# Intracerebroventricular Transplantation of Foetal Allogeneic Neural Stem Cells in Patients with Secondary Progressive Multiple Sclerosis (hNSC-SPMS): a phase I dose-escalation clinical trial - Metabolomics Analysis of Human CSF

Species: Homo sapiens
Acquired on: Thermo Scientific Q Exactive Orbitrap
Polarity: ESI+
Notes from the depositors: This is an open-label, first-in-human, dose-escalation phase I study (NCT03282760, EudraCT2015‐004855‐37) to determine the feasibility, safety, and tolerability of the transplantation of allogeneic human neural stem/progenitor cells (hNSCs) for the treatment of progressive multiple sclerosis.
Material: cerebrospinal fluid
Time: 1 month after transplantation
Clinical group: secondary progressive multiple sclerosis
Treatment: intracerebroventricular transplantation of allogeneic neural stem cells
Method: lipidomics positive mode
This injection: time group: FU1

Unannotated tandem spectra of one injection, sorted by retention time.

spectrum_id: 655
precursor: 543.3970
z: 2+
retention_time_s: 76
peakList:
  81.7045: 71
  88.6881: 70
  114.7190: 85
  123.0146: 89
  141.5225: 75
  171.9560: 71
  261.4535: 85
  349.3812: 92
  781.8429: 82
  944.3295: 100

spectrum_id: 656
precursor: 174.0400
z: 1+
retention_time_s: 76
peakList:
  58.0850: 35
  70.0424: 41
  79.9971: 38
  169.0347: 100

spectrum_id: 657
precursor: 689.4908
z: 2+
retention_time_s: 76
peakList:
  95.2021: 89
  112.1792: 89
  139.6772: 84
  141.8163: 94
  162.1382: 94
  169.3371: 88
  502.6226: 100
  538.1163: 94
  593.8374: 89
  745.5413: 92

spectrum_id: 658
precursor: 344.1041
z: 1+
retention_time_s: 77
peakList:
  70.0385: 12
  71.0683: 16
  286.0096: 21
  302.0592: 100

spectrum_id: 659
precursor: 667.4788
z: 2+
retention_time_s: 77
peakList:
  93.2899: 71
  108.5835: 65
  117.4176: 92
  123.5456: 70
  279.6020: 79
  464.3575: 87
  1045.3162: 100

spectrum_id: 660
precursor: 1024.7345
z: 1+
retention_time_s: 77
peakList:
  89.0597: 92
  165.1321: 84
  252.7750: 100
  267.9956: 88
  469.3163: 92
  523.2205: 92
  626.9507: 90

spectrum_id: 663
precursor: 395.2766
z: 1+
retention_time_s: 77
peakList:
  53.0180: 14
  100.9568: 17
  261.3245: 17
  287.0057: 14
  330.3492: 18
  395.2766: 100

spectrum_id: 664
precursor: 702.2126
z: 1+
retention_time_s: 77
peakList:
  52.0438: 52
  91.0579: 100
  118.0027: 71
  317.3286: 73
  353.1197: 82
  451.0679: 83
  523.8163: 85

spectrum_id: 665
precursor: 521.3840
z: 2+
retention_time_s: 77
peakList:
  78.3520: 70
  79.3050: 64
  88.7031: 65
  102.2397: 72
  143.6207: 84
  170.6744: 84
  218.5646: 81
  434.9636: 79
  937.1011: 100

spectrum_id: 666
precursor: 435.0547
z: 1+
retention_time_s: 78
peakList:
  54.3182: 68
  59.2163: 67
  164.5848: 89
  205.8235: 80
  432.1853: 100

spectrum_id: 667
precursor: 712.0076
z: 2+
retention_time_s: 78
peakList:
  129.6380: 77
  154.7679: 74
  189.2358: 69
  301.6930: 74
  382.3363: 92
  450.6827: 100
  599.0469: 79
  1090.0072: 84
  1152.6956: 81

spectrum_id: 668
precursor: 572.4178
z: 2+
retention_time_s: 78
peakList:
  89.0601: 80
  89.8549: 100
  189.5770: 77
  200.4826: 72

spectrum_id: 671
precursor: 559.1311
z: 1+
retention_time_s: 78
peakList:
  61.4425: 83
  63.2761: 92
  75.7731: 90
  88.4808: 80
  113.0929: 80
  141.3376: 90
  142.4850: 86
  226.4942: 83
  340.2849: 100
  439.3218: 96

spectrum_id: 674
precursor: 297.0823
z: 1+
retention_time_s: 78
peakList:
  73.0478: 11
  91.0580: 25
  225.0428: 16
  265.0168: 5
  266.9988: 16
  281.0504: 29
  283.0304: 100

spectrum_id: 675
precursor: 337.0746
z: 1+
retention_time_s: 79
peakList:
  76.9233: 10
  77.0737: 10
  151.8582: 10
  173.7902: 11
  177.7843: 10
  189.8837: 11
  279.2285: 14
  337.0754: 100

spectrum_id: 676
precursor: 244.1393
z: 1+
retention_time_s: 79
peakList:
  101.0091: 10
  119.0192: 100
  137.0295: 68
  142.0350: 63
  160.0456: 33
  161.0659: 85
  179.0529: 5
  179.0764: 78

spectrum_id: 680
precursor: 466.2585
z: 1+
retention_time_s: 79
peakList:
  81.9738: 38
  114.9840: 39
  145.0738: 44
  191.1069: 100

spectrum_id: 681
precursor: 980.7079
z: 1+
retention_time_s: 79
peakList:
  213.9426: 77
  382.0784: 79
  722.4631: 89
  912.3553: 100

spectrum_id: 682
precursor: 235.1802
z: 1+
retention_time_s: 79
peakList:
  51.4520: 14
  51.7169: 15
  52.1203: 14
  66.1161: 15
  66.6514: 15
  86.0972: 100
  93.3137: 16
  127.9089: 17
  183.3194: 17
  215.7371: 17

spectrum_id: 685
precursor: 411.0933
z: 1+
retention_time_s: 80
peakList:
  72.1052: 2
  77.9475: 2
  104.9924: 3
  147.0658: 2
  269.8195: 2
  377.7729: 2
  411.0936: 100

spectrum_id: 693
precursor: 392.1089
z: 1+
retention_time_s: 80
peakList:
  56.7286: 76
  73.5205: 93
  73.5740: 80
  96.3362: 100
  142.3291: 90
  168.4503: 86
  218.1826: 86
  236.2308: 96

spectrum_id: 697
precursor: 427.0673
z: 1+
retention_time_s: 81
peakList:
  59.8585: 66
  63.8997: 71
  65.0677: 61
  99.8188: 88
  105.1626: 67
  112.1880: 100
  198.3903: 83

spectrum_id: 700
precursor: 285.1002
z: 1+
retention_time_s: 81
peakList:
  53.0058: 5
  110.9226: 7
  150.8707: 7
  225.0428: 100
  225.0620: 53
  227.0217: 19
  227.0405: 98
  229.0199: 11
  247.0100: 9
  261.0311: 8

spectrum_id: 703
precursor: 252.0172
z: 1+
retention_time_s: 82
peakList:
  135.0367: 25
  167.0551: 31
  168.0561: 100
  247.0115: 36

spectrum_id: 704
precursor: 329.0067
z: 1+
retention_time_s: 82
peakList:
  102.1339: 12
  104.9929: 100
  112.0542: 11
  197.2359: 12
  227.0224: 23
  253.0822: 13

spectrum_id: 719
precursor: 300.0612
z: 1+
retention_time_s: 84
peakList:
  80.9574: 3
  82.9714: 3
  158.0910: 3
  182.1391: 3
  218.8354: 4
  248.8411: 4
  284.0303: 5
  286.0290: 13
  300.0623: 100

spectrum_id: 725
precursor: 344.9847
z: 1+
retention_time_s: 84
peakList:
  85.1125: 12
  104.9926: 84
  108.9865: 14
  116.1040: 15
  248.7774: 15
  253.7599: 15
  261.0304: 100
  303.0575: 20

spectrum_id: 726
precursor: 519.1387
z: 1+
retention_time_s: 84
peakList:
  98.1166: 60
  135.9200: 67
  241.2763: 79
  299.0603: 100
  433.1524: 65

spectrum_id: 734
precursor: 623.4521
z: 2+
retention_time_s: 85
peakList:
  86.4462: 70
  91.0026: 81
  102.5975: 77
  107.8437: 89
  120.6868: 75
  131.9765: 81
  135.4593: 88
  349.8668: 91
  434.4582: 100

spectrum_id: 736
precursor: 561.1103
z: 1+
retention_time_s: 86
peakList:
  217.9385: 67
  226.9301: 77
  379.4214: 79
  438.7362: 81
  470.3214: 100
  558.3591: 91

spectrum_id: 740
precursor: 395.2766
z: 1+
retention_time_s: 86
peakList:
  95.7610: 58
  104.7164: 52
  115.3976: 54
  125.5199: 56
  130.4805: 53
  139.3426: 55
  176.7902: 55
  267.6843: 54
  282.5120: 53
  395.2763: 100

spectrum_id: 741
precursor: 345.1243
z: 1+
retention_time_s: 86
peakList:
  60.9047: 12
  88.0993: 14
  104.9929: 52
  114.0169: 14
  234.9477: 17
  241.0827: 16
  253.1544: 18
  261.0302: 100
  274.9859: 17
  303.0601: 20

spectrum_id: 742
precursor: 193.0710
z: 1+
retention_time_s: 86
peakList:
  71.0463: 15
  107.0670: 16
  124.8581: 16
  167.1974: 18
  169.0348: 49
  169.0526: 100

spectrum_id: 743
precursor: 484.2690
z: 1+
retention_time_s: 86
peakList:
  135.0803: 59
  209.1174: 100
  216.9383: 38
  321.1126: 44
  324.0773: 36
  380.7419: 48
  449.3939: 38

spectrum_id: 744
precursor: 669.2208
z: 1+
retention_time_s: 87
peakList:
  59.0611: 69
  76.0146: 44
  89.0604: 100
  201.8412: 53
  225.1519: 49
  228.8829: 51

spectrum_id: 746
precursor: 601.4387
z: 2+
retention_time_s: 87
peakList:
  90.6777: 73
  106.1124: 82
  110.3034: 73
  115.5617: 81
  117.4186: 71
  197.8429: 79
  239.6908: 76
  684.1058: 100

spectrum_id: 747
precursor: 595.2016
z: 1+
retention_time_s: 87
peakList:
  59.0612: 100
  153.1709: 62
  191.8098: 59
  280.9193: 68

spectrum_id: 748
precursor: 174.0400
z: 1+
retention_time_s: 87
peakList:
  52.1318: 70
  89.2538: 100
  102.8235: 81

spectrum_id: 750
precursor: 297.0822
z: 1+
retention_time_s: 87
peakList:
  73.0477: 9
  91.0579: 24
  225.0430: 14
  265.0198: 6
  266.9989: 15
  281.0504: 28
  283.0302: 100

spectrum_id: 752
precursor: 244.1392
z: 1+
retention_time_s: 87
peakList:
  101.0088: 11
  119.0191: 100
  137.0295: 65
  142.0350: 72
  160.0454: 30
  161.0659: 92
  179.0763: 86
  184.0820: 6

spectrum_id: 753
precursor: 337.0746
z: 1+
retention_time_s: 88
peakList:
  53.3472: 74
  53.8213: 75
  66.5370: 67
  94.3848: 72
  188.9709: 100
  197.1786: 94
  220.3447: 100
  274.4249: 90
  284.5460: 85

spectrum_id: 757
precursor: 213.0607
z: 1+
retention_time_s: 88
peakList:
  52.9932: 74
  57.0871: 63
  77.9147: 85
  171.0149: 82
  171.0325: 100
  171.0481: 76
  176.8774: 77
  185.0521: 89

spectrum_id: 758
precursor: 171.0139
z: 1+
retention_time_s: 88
peakList:
  72.0451: 30
  89.0714: 100
  126.0917: 41
  140.8791: 32

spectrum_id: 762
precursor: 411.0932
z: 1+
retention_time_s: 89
peakList:
  73.0754: 1
  115.9472: 1
  153.2004: 1
  354.7836: 2
  411.0936: 100

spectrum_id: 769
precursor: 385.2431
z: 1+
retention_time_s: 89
peakList:
  54.3100: 21
  56.5416: 19
  71.5498: 20
  71.5952: 19
  129.2752: 24
  145.0354: 23
  145.4787: 24
  167.2417: 26
  175.0452: 100
  180.9049: 25

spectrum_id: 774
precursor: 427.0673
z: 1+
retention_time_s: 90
peakList:
  52.9604: 69
  72.0786: 76
  94.1027: 97
  157.1806: 78
  157.1970: 93
  380.1486: 100

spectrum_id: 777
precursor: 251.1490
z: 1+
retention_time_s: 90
peakList:
  149.0448: 10
  167.0554: 100
  169.0347: 4
  209.1023: 21

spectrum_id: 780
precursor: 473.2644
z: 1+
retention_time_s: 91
peakList:
  52.9711: 28
  55.0360: 26
  56.0641: 26
  59.0612: 100
  84.9833: 33
  125.9600: 34
  196.9252: 35
  215.9715: 34
  407.0433: 36

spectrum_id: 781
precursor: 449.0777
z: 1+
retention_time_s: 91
peakList:
  53.0108: 25
  91.0579: 100
  322.2709: 29
  327.2662: 27
  344.9766: 70
  346.7288: 26

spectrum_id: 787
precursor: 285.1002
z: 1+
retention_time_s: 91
peakList:
  225.0427: 100
  225.0621: 46
  226.0433: 8
  227.0210: 17
  227.0402: 95
  228.9999: 4
  229.0192: 8

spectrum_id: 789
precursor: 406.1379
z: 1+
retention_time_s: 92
peakList:
  53.2251: 72
  60.2039: 69
  138.7146: 93
  215.3273: 98
  298.6268: 90
  344.4732: 100
  404.5466: 95

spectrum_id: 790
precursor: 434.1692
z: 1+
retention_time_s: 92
peakList:
  75.0739: 83
  91.0579: 100
  111.1439: 71
  290.9799: 81
  360.0324: 88
  376.2332: 88

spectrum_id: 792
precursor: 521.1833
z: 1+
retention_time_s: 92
peakList:
  59.0613: 100
  235.9399: 4
  354.1084: 4

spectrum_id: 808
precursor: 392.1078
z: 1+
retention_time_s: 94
peakList:
  57.0366: 48
  91.0580: 100
  228.0421: 58
  302.0591: 69
  354.3320: 58

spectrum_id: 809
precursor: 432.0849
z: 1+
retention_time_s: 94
peakList:
  73.0479: 21
  91.0580: 100
  92.0574: 16
  153.8843: 16
  167.0557: 34
  243.7769: 17
  345.9791: 21
  360.0311: 17
  361.0265: 24
  362.0279: 82

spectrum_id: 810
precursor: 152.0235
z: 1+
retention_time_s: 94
peakList:
  69.7186: 72
  69.8209: 75
  74.9254: 88
  88.9485: 93
  95.2614: 72
  114.0549: 81
  116.3877: 81
  120.6001: 82
  128.3739: 78
  149.4616: 100

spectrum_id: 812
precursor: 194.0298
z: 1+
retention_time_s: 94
peakList:
  78.9252: 24
  89.9828: 25
  170.0352: 50
  170.0540: 85
  171.0142: 83
  171.0321: 100

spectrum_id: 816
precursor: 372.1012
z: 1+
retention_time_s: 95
peakList:
  73.0476: 41
  74.0471: 8
  91.0580: 100
  92.0567: 16
  92.0618: 7
  269.9788: 7
  285.0095: 25
  286.0097: 55
  300.0627: 11
  356.0706: 27

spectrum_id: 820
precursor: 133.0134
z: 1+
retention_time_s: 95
peakList:
  74.9559: 47
  86.0972: 56
  87.1007: 100

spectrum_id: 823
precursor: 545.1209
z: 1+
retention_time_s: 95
peakList:
  66.8832: 85
  74.0502: 70
  129.8627: 87
  165.8184: 96
  485.0988: 100
  508.5779: 90
